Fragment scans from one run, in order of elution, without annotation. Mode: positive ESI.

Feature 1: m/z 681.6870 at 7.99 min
mz,intensity
59.063,3
88.113,28
236.238,3
495.268,2
496.268,7
551.334,4
552.334,12
576.568,11
594.596,4
607.405,1
608.392,17
663.460,1
664.455,76
681.681,100

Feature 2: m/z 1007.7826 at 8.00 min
mz,intensity
413.266,65
616.562,10
617.509,100
837.663,3
922.671,2
947.650,4
1007.786,72

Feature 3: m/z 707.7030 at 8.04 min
mz,intensity
88.114,22
100.114,1
425.352,1
592.576,1
602.579,12
602.614,2
606.509,1
620.589,9
667.225,1
667.261,1
690.479,2
690.573,1
690.595,1
707.702,100

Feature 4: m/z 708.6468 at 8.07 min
mz,intensity
88.113,77
89.115,3
520.282,2
593.513,3
603.578,11
603.599,6
607.387,2
621.600,7
648.462,3
663.461,3
673.570,4
673.596,2
691.474,5
708.653,100

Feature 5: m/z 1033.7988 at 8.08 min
mz,intensity
413.266,29
642.580,6
643.525,100
837.668,2
1033.801,54

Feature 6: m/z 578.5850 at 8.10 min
mz,intensity
88.114,1
133.082,1
266.283,21
268.298,1
284.292,3
312.324,8
531.395,1
560.572,25
561.370,1
576.758,1
578.586,100

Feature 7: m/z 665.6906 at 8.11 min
mz,intensity
165.090,4
219.173,8
337.274,6
338.278,9
339.287,19
340.291,20
341.303,4
365.305,16
366.308,19
367.320,10
368.322,9
630.548,100
648.558,29
665.688,11

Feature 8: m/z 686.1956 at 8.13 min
mz,intensity
221.084,3
281.048,2
341.019,10
342.018,2
343.012,7
355.070,5
357.070,6
429.075,3
430.079,5
431.084,10
574.487,2
635.387,2
651.395,3
686.197,100

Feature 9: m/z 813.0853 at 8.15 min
mz,intensity
184.073,100
632.623,17

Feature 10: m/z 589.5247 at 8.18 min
mz,intensity
59.063,27
198.126,1
199.128,1
221.114,1
369.358,1
370.371,1
587.641,1
589.530,100

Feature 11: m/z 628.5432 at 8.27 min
mz,intensity
183.175,1
313.275,16
355.285,10
355.321,15
369.334,1
383.316,26
411.348,31
439.379,11
467.409,24
495.442,7
523.477,1
593.547,25
611.554,4
628.550,100

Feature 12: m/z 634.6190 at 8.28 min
mz,intensity
250.252,5
262.252,30
264.268,6
280.264,5
354.373,1
586.592,2
598.592,9
616.602,100
634.611,32

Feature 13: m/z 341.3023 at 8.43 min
mz,intensity
88.114,9
102.090,4
102.131,6
127.089,5
152.063,6
165.066,10
167.087,5
229.041,5
247.053,3
254.191,6
256.171,3
265.066,3
323.246,3
341.304,100

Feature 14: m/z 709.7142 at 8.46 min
mz,intensity
88.114,26
236.236,1
264.267,2
586.590,1
604.599,12
622.610,5
707.433,1
709.716,100

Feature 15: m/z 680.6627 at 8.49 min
mz,intensity
59.063,10
369.347,5
381.304,3
383.315,7
407.319,7
495.260,6
547.467,2
551.329,7
575.505,6
604.598,3
607.390,13
663.450,47
663.577,3
680.663,100

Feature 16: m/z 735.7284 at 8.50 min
mz,intensity
59.065,1
88.114,19
262.255,1
264.268,1
264.281,1
370.363,1
630.583,1
630.623,12
636.635,2
648.621,7
648.651,1
676.155,1
700.669,1
735.732,100

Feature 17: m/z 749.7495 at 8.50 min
mz,intensity
102.129,24
321.213,4
351.260,5
430.334,4
630.612,6
632.635,4
632.662,3
647.533,3
648.566,5
648.640,3
650.633,4
689.531,4
689.561,7
749.748,100

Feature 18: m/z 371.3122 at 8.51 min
mz,intensity
59.063,62
71.090,11
88.114,46
102.096,13
102.126,55
111.042,45
129.056,100
147.062,75
147.119,10
224.134,13
259.193,54
284.166,29
284.194,43
354.347,32

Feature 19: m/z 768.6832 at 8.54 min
mz,intensity
88.113,16
184.071,2
282.275,2
282.287,1
363.284,1
523.455,1
523.484,1
608.758,1
627.519,1
627.540,3
667.643,1
706.618,1
751.543,4
768.684,100

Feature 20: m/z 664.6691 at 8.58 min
mz,intensity
59.063,9
278.284,11
279.288,14
280.291,5
369.347,4
552.336,6
608.390,9
628.628,8
629.535,39
646.565,4
646.639,100
647.430,5
647.553,8
647.657,9

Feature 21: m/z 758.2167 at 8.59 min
mz,intensity
147.065,2
184.074,5
207.032,1
221.084,3
281.053,13
295.100,1
326.966,1
341.017,6
355.067,5
415.037,4
429.088,7
503.106,10
673.620,3
758.220,100

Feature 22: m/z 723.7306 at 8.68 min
mz,intensity
88.114,29
264.269,2
282.279,1
369.352,6
370.355,8
600.607,1
618.616,17
624.629,1
636.626,7
663.453,1
688.573,1
706.504,1
706.584,1
723.733,100

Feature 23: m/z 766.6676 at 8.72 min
mz,intensity
88.113,18
102.129,1
308.291,1
361.274,1
766.668,100

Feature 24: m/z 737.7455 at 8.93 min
mz,intensity
88.114,27
264.269,3
431.280,1
432.284,1
579.536,1
614.622,1
632.631,17
650.643,7
684.563,1
702.578,4
720.588,1
735.391,1
737.748,100

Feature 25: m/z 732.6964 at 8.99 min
mz,intensity
88.113,14
278.286,1
459.345,2
473.355,2
487.386,2
509.456,13
549.497,2
646.643,2
664.665,3
674.611,1
674.644,11
715.578,2
715.603,1
732.698,100

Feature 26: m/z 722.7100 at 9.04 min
mz,intensity
59.063,9
88.112,5
369.350,3
423.344,3
425.362,5
463.369,2
477.396,2
561.487,2
607.562,7
646.646,2
687.634,3
704.696,3
705.620,2
722.710,100

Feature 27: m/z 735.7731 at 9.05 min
mz,intensity
88.114,17
102.128,6
436.349,4
437.359,7
438.368,13
462.365,13
492.425,5
547.468,5
548.472,10
575.503,15
576.507,57
634.649,30
648.663,9
735.766,100

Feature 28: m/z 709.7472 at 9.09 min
mz,intensity
88.113,30
264.270,1
268.299,1
339.283,1
409.369,1
410.381,1
438.373,1
466.385,1
604.642,2
622.645,11
646.643,3
664.648,1
674.616,2
709.750,100

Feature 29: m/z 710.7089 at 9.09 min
mz,intensity
88.113,24
89.117,4
282.280,2
411.347,52
437.365,5
439.378,31
465.393,31
467.406,15
493.423,100
521.455,68
549.488,4
623.653,8
647.645,3
693.609,2

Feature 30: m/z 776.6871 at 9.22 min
mz,intensity
88.113,24
118.087,5
504.412,5
552.498,11
553.495,14
577.516,11
640.626,100
675.658,15
680.615,10
716.465,7
716.580,10
759.577,6
759.632,5
759.713,5

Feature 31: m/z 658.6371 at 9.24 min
mz,intensity
360.351,15
640.627,100
658.643,16

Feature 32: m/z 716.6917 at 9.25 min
mz,intensity
59.063,15
88.113,2
384.992,1
629.602,1
716.689,100

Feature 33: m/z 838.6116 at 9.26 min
mz,intensity
419.238,13
521.266,9
543.436,15
565.475,12
577.525,9
595.461,7
599.492,10
680.620,11
761.503,90
773.543,62
778.587,100
779.612,9
791.544,53
821.658,19

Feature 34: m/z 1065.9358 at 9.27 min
mz,intensity
149.024,10
184.078,5
261.147,8
279.158,16
391.285,100
408.303,5
640.608,22
640.629,62
658.634,8
674.610,5
675.646,16
675.679,15
680.610,5
1048.858,13

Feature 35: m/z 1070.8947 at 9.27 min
mz,intensity
391.284,1
413.265,68
414.254,1
414.279,1
662.663,4
680.619,82
1010.722,2
1070.886,100

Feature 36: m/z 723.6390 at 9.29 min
mz,intensity
59.063,9
88.113,66
268.299,2
495.274,3
551.337,3
608.550,2
608.574,4
618.645,4
618.671,2
636.661,24
663.457,7
663.564,3
688.625,9
723.638,100

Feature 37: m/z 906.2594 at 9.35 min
mz,intensity
207.033,1
221.085,3
266.997,1
281.051,3
295.102,1
341.019,5
355.069,11
400.986,1
415.029,1
429.088,16
503.102,1
889.230,1
903.348,1
906.256,100

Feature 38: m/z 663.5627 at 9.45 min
mz,intensity
161.131,4
277.216,10
294.213,3
295.223,29
369.352,64
439.196,6
495.266,16
551.332,8
562.393,5
576.413,11
607.370,3
607.391,9
607.405,4
663.562,100

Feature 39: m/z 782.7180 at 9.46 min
mz,intensity
88.112,17
184.074,14
223.050,2
369.346,2
476.325,4
509.433,4
523.470,2
551.507,6
579.537,4
599.481,4
723.472,3
747.626,14
765.619,3
782.717,100

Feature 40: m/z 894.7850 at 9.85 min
mz,intensity
243.210,4
261.222,7
337.273,9
547.473,6
571.471,3
573.486,15
595.472,23
597.486,98
599.502,100
601.517,19
623.499,10
649.518,3
859.713,10
877.726,80

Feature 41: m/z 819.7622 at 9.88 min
mz,intensity
519.440,30
520.442,50
521.455,61
522.457,100
545.454,28
546.458,56
547.470,23
548.473,50
573.486,22
574.489,53
575.501,24
576.504,47
602.520,54
802.697,32

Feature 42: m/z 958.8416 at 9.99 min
mz,intensity
88.113,2
339.287,1
599.501,2
613.524,2
623.485,1
625.513,1
637.517,6
639.536,2
649.515,1
873.694,3
875.705,5
876.709,100
900.699,5
941.766,3

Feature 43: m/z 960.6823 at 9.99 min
mz,intensity
369.350,1
673.505,1
875.707,92
878.709,3
902.729,15
916.708,4
925.782,6
943.754,1
943.800,5
960.683,100

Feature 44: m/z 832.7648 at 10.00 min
mz,intensity
533.455,27
535.471,100
537.485,15
547.471,29
549.483,8
559.471,32
561.487,58
563.500,7
573.487,65
575.502,26
587.502,30
589.517,10
601.518,12
815.710,20

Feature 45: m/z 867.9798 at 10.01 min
mz,intensity
88.114,100
89.117,31
116.144,22
552.490,37
563.804,44
564.805,54
565.821,18
578.526,29
579.523,42
580.516,50
580.536,25
606.574,25
611.874,27
652.557,30

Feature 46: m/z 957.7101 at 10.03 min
mz,intensity
102.128,3
799.679,11
875.705,100
899.716,3
940.764,3
954.738,1
957.699,68

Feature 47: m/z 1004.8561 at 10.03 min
mz,intensity
100.112,2
101.115,1
102.130,13
600.507,1
601.509,2
903.726,1
919.705,3
944.786,1
1004.854,100

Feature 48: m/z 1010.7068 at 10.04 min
mz,intensity
429.359,1
445.374,1
799.672,1
826.703,2
925.719,100
928.719,3
928.755,2
951.691,5
952.738,5
993.734,1

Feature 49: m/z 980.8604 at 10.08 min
mz,intensity
88.111,1
102.128,21
281.050,1
429.082,1
430.098,1
503.110,1
504.101,1
655.477,1
655.495,1
927.784,2
945.794,2
963.728,17
963.789,1
980.856,100

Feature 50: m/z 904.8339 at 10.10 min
mz,intensity
60.083,1
74.098,1
102.128,40
577.510,1
598.485,1
600.491,1
603.533,1
605.533,1
648.490,1
887.707,2
901.956,1
904.824,100

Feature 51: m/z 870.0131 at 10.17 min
mz,intensity
264.264,25
265.275,25
573.493,37
575.510,74
587.590,87
588.594,37
589.465,37
596.531,37
597.482,87
598.576,50
599.495,100
782.565,43
811.684,29
853.732,30

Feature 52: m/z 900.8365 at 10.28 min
mz,intensity
576.506,27
577.512,39
578.522,40
579.525,40
599.500,29
600.507,61
601.512,86
602.522,58
603.527,78
604.537,40
605.541,46
626.522,28
627.525,40
883.765,100

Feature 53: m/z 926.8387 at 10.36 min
mz,intensity
287.237,8
288.241,8
339.288,8
603.532,37
604.538,98
605.540,100
624.504,10
625.513,20
626.523,37
627.526,45
628.537,8
629.540,11
653.535,10
909.778,58

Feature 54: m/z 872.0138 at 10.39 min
mz,intensity
551.494,24
572.573,55
573.475,24
574.483,12
574.604,46
598.497,12
598.590,37
599.498,12
600.607,37
601.529,12
854.726,100
854.828,22
854.853,19
854.874,22

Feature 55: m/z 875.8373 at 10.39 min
mz,intensity
263.236,8
313.274,5
574.490,6
575.500,67
576.503,90
577.515,64
578.518,85
601.515,69
602.519,100
603.534,12
604.533,26
840.749,8
858.759,49
872.988,6

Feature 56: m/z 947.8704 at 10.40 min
mz,intensity
88.113,13
89.117,4
102.128,6
103.132,1
577.521,1
603.531,1
604.541,1
605.557,1
625.544,1
651.542,1
665.442,1
879.740,3
924.795,1
947.875,100

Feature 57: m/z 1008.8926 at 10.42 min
mz,intensity
88.114,1
100.112,1
102.128,14
601.511,1
602.523,1
603.546,1
906.741,1
906.758,1
907.736,1
907.761,2
923.717,1
945.683,1
976.664,1
1008.889,100

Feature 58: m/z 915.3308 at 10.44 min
mz,intensity
592.542,1
593.543,2
594.547,1
609.869,3
610.873,27
611.879,29
612.885,18
613.890,7
615.536,1
618.552,1
896.880,1
898.793,1
906.763,1
915.332,100

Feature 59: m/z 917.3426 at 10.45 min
mz,intensity
611.879,4
612.886,48
613.517,1
613.891,27
614.893,3
917.345,100

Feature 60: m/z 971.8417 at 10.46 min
mz,intensity
88.114,100
89.117,11
846.540,3
905.757,5
968.777,3

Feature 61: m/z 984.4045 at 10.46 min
mz,intensity
88.114,8
100.114,5
102.129,100
371.094,3
506.102,3
589.530,7
601.518,8
627.523,5
967.672,3
967.685,3
967.776,6
984.414,16

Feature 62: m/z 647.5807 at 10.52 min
mz,intensity
159.114,1
243.206,3
287.273,1
301.280,3
331.258,2
365.328,3
367.336,12
369.335,5
369.357,19
371.301,2
647.576,100

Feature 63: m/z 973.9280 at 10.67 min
mz,intensity
88.113,100
89.117,12
100.113,6

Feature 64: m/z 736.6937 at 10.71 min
mz,intensity
88.079,5
88.113,96
179.001,5
369.354,4
370.363,2
431.284,19
447.275,3
449.290,5
683.575,5
685.547,3
701.573,48
719.576,9
719.597,6
736.690,100

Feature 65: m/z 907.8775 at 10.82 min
mz,intensity
59.064,2
577.519,62
578.522,100
604.538,9
605.543,21
606.548,26
607.562,58
608.568,87
609.569,5
610.575,3
633.581,41
634.585,87
890.820,4
904.942,3

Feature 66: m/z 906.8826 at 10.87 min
mz,intensity
88.113,19
577.517,67
578.525,4
579.524,6
603.530,4
604.538,17
605.544,37
606.552,39
607.561,100
608.568,5
609.572,6
632.565,4
633.580,54
635.593,4

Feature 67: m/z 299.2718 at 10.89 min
mz,intensity
88.113,28
93.071,5
130.940,40
147.119,7
156.080,5
173.131,8
180.976,5
187.002,52
203.186,15
239.148,6
240.021,9
243.066,24
271.243,6
299.270,100

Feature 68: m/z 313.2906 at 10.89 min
mz,intensity
88.114,7
91.056,76
109.103,7
119.086,7
121.031,5
133.092,7
149.025,79
161.127,7
203.177,10
205.084,32
212.142,10
229.195,8
239.086,6
313.289,100

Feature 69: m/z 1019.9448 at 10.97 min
mz,intensity
102.128,1
161.132,1
219.212,1
243.213,1
369.353,26
651.596,1
737.675,1
737.697,2
885.757,1
913.799,1
937.817,35
961.823,3
1016.713,1
1019.944,100

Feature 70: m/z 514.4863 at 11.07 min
mz,intensity
88.113,85
102.130,5
116.143,3
271.958,1
289.963,1
413.267,16
427.265,1
436.841,2
512.829,1
514.484,100

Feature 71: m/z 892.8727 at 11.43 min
mz,intensity
549.491,3
575.379,6
577.519,8
591.566,33
593.585,79
605.544,8
619.599,52
621.616,9
647.630,9
827.662,20
857.706,24
875.712,7
875.841,16
892.862,100

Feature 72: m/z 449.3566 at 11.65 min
mz,intensity
59.063,100
88.113,2
102.128,11
350.342,3
366.175,1
366.203,2
367.179,1
390.204,1
414.297,1

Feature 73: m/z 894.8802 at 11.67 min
mz,intensity
537.522,5
551.502,6
565.553,6
579.534,4
593.582,55
607.565,7
621.616,100
635.599,3
649.649,4
829.659,4
859.706,5
877.726,2
877.856,15
894.876,71

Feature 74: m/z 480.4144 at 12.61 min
mz,intensity
88.113,100
89.117,38
90.120,4

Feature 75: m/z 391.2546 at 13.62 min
mz,intensity
57.073,2
71.088,3
113.133,3
121.029,2
149.023,100
167.034,14
261.148,3
279.160,9

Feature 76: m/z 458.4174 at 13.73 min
mz,intensity
88.114,100
102.130,3
155.029,2
173.043,2
286.174,2
292.129,2
315.188,4
320.870,2
397.292,2
398.296,16
398.907,2
441.269,3
441.327,7
458.421,65

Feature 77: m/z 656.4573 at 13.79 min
mz,intensity
281.014,23
309.044,57
337.079,14
383.314,10
411.347,12
439.379,66
467.409,11
495.440,14
549.287,16
579.342,19
591.373,100
621.420,40
639.428,30
656.456,100

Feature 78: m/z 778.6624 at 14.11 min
mz,intensity
193.017,3
221.047,18
237.042,3
461.290,7
473.328,28
489.326,3
491.335,3
713.572,4
725.612,11
731.585,2
743.618,98
760.643,3
761.631,13
778.657,100

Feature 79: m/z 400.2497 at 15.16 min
mz,intensity
88.077,1
88.114,100
102.130,4
121.065,1
271.155,6
279.931,2
295.971,1
311.290,2
321.948,1
339.969,2
383.280,8
383.326,1
400.248,52

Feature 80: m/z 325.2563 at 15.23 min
mz,intensity
84.082,5
88.113,100
181.062,4
196.146,5
208.172,6
222.975,4
223.106,8
238.155,18
242.185,12
264.987,16
266.187,5
283.180,4
308.258,4
325.260,80

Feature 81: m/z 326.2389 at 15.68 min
mz,intensity
88.113,100
89.117,6
102.127,4
107.966,4
183.100,2
223.976,4
224.979,3
225.119,3
239.153,10
265.958,5
265.989,15
266.148,2
266.991,7
309.226,15

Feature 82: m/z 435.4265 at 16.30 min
mz,intensity
84.082,3
88.113,100
102.129,4
348.212,9
348.326,11
351.193,2
352.155,3
352.197,31
352.231,5
355.273,3
377.211,2
417.319,2
418.332,4
435.432,93

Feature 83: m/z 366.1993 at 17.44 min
mz,intensity
88.113,69
102.128,2
181.066,1
201.046,10
223.108,3
263.017,1
279.093,100
279.180,2
282.181,1
283.175,2
324.196,1
331.254,4
349.246,1
366.198,33

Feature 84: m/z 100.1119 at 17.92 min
mz,intensity
53.044,5
54.011,1
55.058,83
58.068,4
59.065,2
83.087,78
100.114,100

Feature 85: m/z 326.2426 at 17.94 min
mz,intensity
84.082,13
88.114,100
89.116,9
102.132,7
171.110,9
225.085,8
238.149,8
239.149,13
243.189,7
266.149,6
284.166,11
291.206,8
309.177,10
309.228,19

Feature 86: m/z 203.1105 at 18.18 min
mz,intensity
82.999,100
101.009,77
102.092,7
125.024,4
128.953,8
143.020,21
143.056,93
161.093,6
161.967,4
162.006,5
173.107,12
186.116,6
188.130,6
203.112,37

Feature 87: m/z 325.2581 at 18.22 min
mz,intensity
88.113,100
127.086,12
139.013,7
180.175,22
208.169,66
223.109,18
224.138,10
224.172,8
226.180,8
238.158,27
242.184,14
266.190,9
283.172,9
308.254,23

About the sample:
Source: Homo sapiens
Study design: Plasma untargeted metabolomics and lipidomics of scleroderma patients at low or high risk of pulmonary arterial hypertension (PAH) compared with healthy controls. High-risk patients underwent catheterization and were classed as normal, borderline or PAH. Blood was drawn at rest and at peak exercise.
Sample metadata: method: reversed-phase LC-MS, positive mode, QTOF; material: plasma; treatment: rest; clinical group: healthy control
Data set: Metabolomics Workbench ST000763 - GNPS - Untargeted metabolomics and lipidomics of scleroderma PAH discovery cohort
